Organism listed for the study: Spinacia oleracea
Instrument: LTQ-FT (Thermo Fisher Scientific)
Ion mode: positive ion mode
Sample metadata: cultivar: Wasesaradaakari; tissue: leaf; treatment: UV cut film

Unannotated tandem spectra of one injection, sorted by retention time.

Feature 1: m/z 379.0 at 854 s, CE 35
231.2|2,310.0|77,311.0|100

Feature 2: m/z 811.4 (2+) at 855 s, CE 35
666.1|30,680.1|99,681.0|15,722.6|27,736.2|73,737.0|100,788.0|22,793.1|12,1065.4|14,1066.5|10,1164.4|31,1165.5|21,1221.4|16,1222.5|13

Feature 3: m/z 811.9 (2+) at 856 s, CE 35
666.2|16,666.9|11,680.1|40,680.9|54,722.6|9,723.3|16,736.3|18,737.1|100,737.9|16,789.0|16,793.7|16,1165.5|20,1166.5|13,1222.4|11

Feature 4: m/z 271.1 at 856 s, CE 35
150.1|16,152.2|42,163.1|2,166.2|1,175.2|5,176.1|9,184.1|5,193.2|1,209.1|4,219.2|16,225.2|4,227.1|100,237.1|37,253.0|3

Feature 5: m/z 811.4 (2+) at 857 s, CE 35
666.0|29,679.8|30,680.4|56,723.0|16,736.6|100,737.4|33,788.2|17,793.2|11,794.1|8,1065.4|11,1164.4|19,1165.5|19,1221.5|9,1222.5|14

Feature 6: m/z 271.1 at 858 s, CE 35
134.2|1,150.1|17,152.1|40,163.1|2,175.2|5,176.2|8,184.1|4,209.1|4,219.1|15,225.1|3,227.1|100,237.0|38,253.2|8,261.6|4

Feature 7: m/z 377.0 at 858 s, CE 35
308.0|78,309.1|100,367.4|1

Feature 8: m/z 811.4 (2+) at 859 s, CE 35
666.2|23,666.9|6,680.2|77,681.0|15,722.7|18,736.7|100,737.4|26,788.5|20,794.0|6,1066.4|8,1164.5|12,1165.5|28,1221.5|7,1222.5|14

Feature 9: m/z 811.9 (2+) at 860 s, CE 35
666.2|24,666.9|10,680.3|81,681.0|29,722.9|29,736.8|100,737.5|65,788.3|16,789.0|11,793.6|13,1164.4|12,1165.5|30,1166.5|13,1222.5|14

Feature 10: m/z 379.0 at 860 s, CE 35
231.1|4,310.0|68,311.0|100

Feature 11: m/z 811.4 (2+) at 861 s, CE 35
666.0|32,679.8|43,680.5|71,722.6|26,727.6|9,736.2|63,736.9|100,788.1|23,1065.4|13,1066.4|9,1164.4|24,1165.5|20,1221.4|14,1222.5|12

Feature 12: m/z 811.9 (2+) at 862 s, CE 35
666.2|25,667.0|10,680.2|71,681.0|35,723.0|26,736.7|100,737.4|54,788.6|22,793.6|11,1066.4|12,1164.5|13,1165.5|24,1166.4|11,1222.5|15

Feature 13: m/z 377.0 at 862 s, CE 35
307.9|44,308.9|100

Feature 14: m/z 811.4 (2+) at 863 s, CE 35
666.2|26,680.1|73,681.0|17,722.7|22,723.5|7,736.6|100,737.4|28,788.2|13,1065.4|7,1066.5|8,1164.4|18,1165.5|18,1221.5|7,1222.5|10

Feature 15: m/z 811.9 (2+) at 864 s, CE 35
666.3|23,667.1|13,680.2|66,681.0|39,723.0|22,736.7|100,737.5|55,788.5|23,793.6|10,1066.4|9,1164.4|9,1165.4|27,1166.4|10,1222.5|13

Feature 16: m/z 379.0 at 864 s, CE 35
231.2|3,310.0|95,311.0|100

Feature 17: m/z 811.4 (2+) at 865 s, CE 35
666.1|24,680.0|67,680.9|18,722.7|16,727.9|10,736.6|100,737.4|27,788.2|15,1066.5|11,1164.4|15,1165.5|21,1166.5|7,1221.5|8,1222.4|12

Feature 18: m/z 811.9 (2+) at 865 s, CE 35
666.7|22,680.2|73,681.0|26,723.0|24,736.7|100,737.5|52,788.3|11,788.9|10,794.0|10,1066.4|10,1164.5|11,1165.4|28,1166.4|9,1222.5|15

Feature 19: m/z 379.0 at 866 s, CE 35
231.2|1,310.0|100,310.9|56

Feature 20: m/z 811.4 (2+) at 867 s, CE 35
665.8|9,666.5|20,680.1|71,680.9|15,722.7|24,736.6|100,737.4|30,788.2|15,793.6|9,1065.4|9,1164.4|18,1165.5|17,1221.5|10,1222.5|12

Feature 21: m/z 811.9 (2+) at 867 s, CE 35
666.3|25,667.0|13,680.3|71,681.0|31,723.0|27,736.7|100,737.5|61,788.5|20,793.7|10,1066.4|11,1164.6|12,1165.5|24,1166.4|13,1222.5|17

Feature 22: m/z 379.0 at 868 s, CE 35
231.1|1,309.9|100,310.9|95

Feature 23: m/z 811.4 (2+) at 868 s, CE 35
666.1|28,680.2|87,722.7|18,736.3|32,737.0|100,788.2|16,793.2|7,1065.3|7,1066.3|8,1164.4|16,1165.4|17,1166.4|7,1221.5|10,1222.5|11

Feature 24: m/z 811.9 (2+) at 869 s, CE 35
666.2|23,667.0|10,680.2|60,681.0|30,722.8|17,723.6|10,736.8|100,737.5|41,788.3|12,789.0|13,1164.5|10,1165.5|23,1166.5|11,1222.5|12

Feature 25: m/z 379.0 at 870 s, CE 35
310.0|100,311.0|99

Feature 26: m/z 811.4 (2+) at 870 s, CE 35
665.8|12,666.5|22,680.1|68,680.8|14,722.3|9,723.0|15,736.6|100,737.5|21,788.2|17,1065.4|8,1164.4|18,1165.4|18,1221.4|8,1222.5|9

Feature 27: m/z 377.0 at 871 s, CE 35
130.1|2,200.0|1,308.0|63,309.0|100,312.1|9,312.7|1,339.2|3,368.2|4

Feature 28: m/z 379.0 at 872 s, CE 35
310.0|100,311.0|64

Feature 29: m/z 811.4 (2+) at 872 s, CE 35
666.2|23,679.8|31,680.6|49,722.6|16,736.7|100,737.4|29,788.3|22,793.1|7,1065.4|8,1164.4|14,1165.5|21,1166.5|7,1221.5|6,1222.5|14

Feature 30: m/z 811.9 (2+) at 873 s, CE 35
666.5|33,680.2|71,680.9|37,723.0|21,736.7|100,737.5|58,788.3|18,789.0|13,794.1|13,1066.4|11,1164.5|12,1165.5|29,1166.5|10,1222.5|17

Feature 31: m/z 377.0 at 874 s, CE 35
198.1|3,199.1|1,200.2|1,307.9|79,308.9|100,312.3|3,339.1|2,358.0|1,368.0|1

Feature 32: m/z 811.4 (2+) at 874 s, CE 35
666.2|28,680.0|68,680.9|16,722.6|21,736.6|100,737.4|33,788.3|18,1065.4|9,1066.4|10,1164.5|19,1165.5|21,1166.4|9,1221.5|9,1222.5|14

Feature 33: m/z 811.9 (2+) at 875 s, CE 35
666.2|13,666.9|9,680.2|35,680.8|32,722.7|11,723.5|11,737.0|100,737.9|13,789.1|11,1066.3|7,1164.5|8,1165.5|15,1166.5|12,1222.6|8

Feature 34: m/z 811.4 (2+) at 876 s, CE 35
666.1|24,666.9|7,680.1|87,681.0|18,722.7|19,728.0|8,736.2|40,737.0|100,788.2|16,1066.4|9,1164.4|15,1165.4|19,1221.5|9,1222.5|11

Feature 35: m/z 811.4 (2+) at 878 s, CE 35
666.1|39,679.7|50,680.4|67,722.6|24,727.7|12,736.2|70,736.9|100,788.1|22,793.2|11,1065.4|13,1164.5|29,1165.5|22,1221.5|16,1222.5|11

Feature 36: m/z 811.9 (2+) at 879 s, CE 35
666.4|21,667.0|14,680.2|69,680.9|44,722.7|17,723.5|13,736.7|100,737.5|68,788.6|20,1066.4|10,1164.4|12,1165.5|29,1166.5|14,1222.5|13

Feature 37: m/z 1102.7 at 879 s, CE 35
339.1|5,485.3|14,486.3|19,487.3|8,607.2|9,608.3|7,647.3|20,648.3|25,665.4|73,666.3|100,893.2|10,1044.3|26,1083.8|11,1084.5|25

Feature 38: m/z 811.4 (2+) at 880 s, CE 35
665.8|11,666.5|15,680.1|65,680.9|11,722.6|17,736.6|100,737.4|15,787.8|8,788.5|11,1065.4|10,1164.4|18,1165.5|13,1221.5|11,1222.5|8

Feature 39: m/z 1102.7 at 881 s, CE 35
339.2|9,485.3|16,486.2|18,487.3|7,607.2|11,608.2|10,647.1|19,648.3|25,665.3|76,666.2|100,892.3|7,893.3|11,1044.4|29,1084.6|28

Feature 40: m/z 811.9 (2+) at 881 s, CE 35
666.2|22,667.0|11,680.1|64,680.9|43,723.0|22,728.0|10,736.7|100,737.5|62,788.6|24,793.9|17,1164.5|12,1165.5|28,1166.5|14,1222.5|13

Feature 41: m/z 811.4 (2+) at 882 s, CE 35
666.1|22,680.1|76,681.0|16,722.2|9,723.0|18,736.6|100,737.4|20,788.5|18,1065.4|9,1066.4|7,1164.5|16,1165.4|20,1221.4|11,1222.5|10

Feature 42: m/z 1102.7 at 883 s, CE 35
485.3|15,486.2|18,504.3|7,607.3|10,608.2|11,647.2|17,648.4|24,665.2|72,666.2|100,892.4|8,893.5|6,1043.7|9,1044.5|24,1084.6|38

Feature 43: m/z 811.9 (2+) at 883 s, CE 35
666.2|17,666.9|9,680.2|52,681.0|21,723.0|19,736.9|100,738.0|8,788.5|16,793.6|8,1066.4|8,1164.6|8,1165.5|17,1166.4|8,1222.5|10

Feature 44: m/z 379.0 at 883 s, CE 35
310.0|58,311.0|100

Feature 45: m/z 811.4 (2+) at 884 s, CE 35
666.1|27,679.9|38,680.5|66,722.8|18,736.4|42,737.1|100,788.2|25,789.0|10,793.6|9,1066.3|8,1164.4|11,1165.5|21,1166.5|8,1222.6|13

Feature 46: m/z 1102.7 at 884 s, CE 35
485.2|13,486.2|21,487.2|9,504.2|8,608.4|11,647.2|17,648.4|26,665.2|71,666.2|100,892.3|7,893.3|10,1043.8|10,1044.5|29,1084.5|47

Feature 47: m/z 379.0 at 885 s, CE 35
310.1|100,311.1|49

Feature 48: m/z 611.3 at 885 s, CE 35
195.1|16,196.2|7,236.2|8,366.2|13,369.2|9,397.3|40,398.3|97,399.3|13,437.1|12,448.1|41,449.2|100,450.2|15,578.2|31,579.2|8

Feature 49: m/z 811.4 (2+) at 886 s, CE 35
666.1|25,680.1|84,681.0|15,722.6|21,736.3|48,736.9|100,788.2|16,793.9|9,1066.5|10,1164.5|19,1165.5|21,1166.5|9,1221.5|13,1222.4|12

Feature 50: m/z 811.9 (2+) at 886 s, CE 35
666.2|17,667.0|10,680.2|56,681.0|21,722.8|12,736.4|20,737.1|100,788.3|10,789.0|10,1066.4|9,1164.7|10,1165.5|16,1166.5|10,1222.5|9

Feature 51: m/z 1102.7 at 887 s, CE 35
339.2|10,485.3|23,486.3|15,504.3|7,607.3|9,608.2|10,647.3|20,648.4|21,665.2|67,666.3|100,892.5|11,893.4|7,1044.3|25,1084.5|30

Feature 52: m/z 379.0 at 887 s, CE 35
310.0|54,311.0|100

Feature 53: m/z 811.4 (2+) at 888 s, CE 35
666.1|24,680.1|79,681.0|14,722.7|21,727.5|9,736.6|100,737.4|27,788.1|21,793.6|9,1066.5|9,1164.4|21,1165.5|21,1221.5|12,1222.5|11

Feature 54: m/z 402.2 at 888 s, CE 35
173.0|5,205.2|6,222.8|37,240.2|5,252.2|11,252.9|100,258.0|19,260.5|9,295.1|19,331.4|8,369.7|6,384.1|22,384.8|25,393.1|6

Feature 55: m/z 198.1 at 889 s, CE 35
181.1|100

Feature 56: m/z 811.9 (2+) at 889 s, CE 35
666.5|30,680.2|67,680.9|30,723.0|28,728.1|9,736.8|100,737.5|62,788.5|21,793.6|13,1066.4|10,1164.5|10,1165.5|24,1166.5|11,1222.5|13

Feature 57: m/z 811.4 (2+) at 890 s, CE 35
665.8|12,666.4|16,679.7|34,680.4|46,722.3|10,723.0|14,736.6|100,737.4|21,787.8|10,788.5|11,1164.5|21,1165.5|13,1221.4|10,1222.5|10

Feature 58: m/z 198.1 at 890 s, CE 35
181.1|100

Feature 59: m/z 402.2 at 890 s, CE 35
115.1|12,222.9|48,229.0|7,231.2|8,240.0|7,241.3|8,252.8|100,259.0|22,265.1|6,294.9|19,298.6|14,359.6|8,384.3|32,385.0|9

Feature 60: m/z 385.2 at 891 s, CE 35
171.0|37,241.2|62,246.0|81,286.2|57,300.8|56,310.8|59,312.3|72,323.0|100,341.2|62,354.2|39,365.9|59,367.1|81,375.7|57,376.5|70
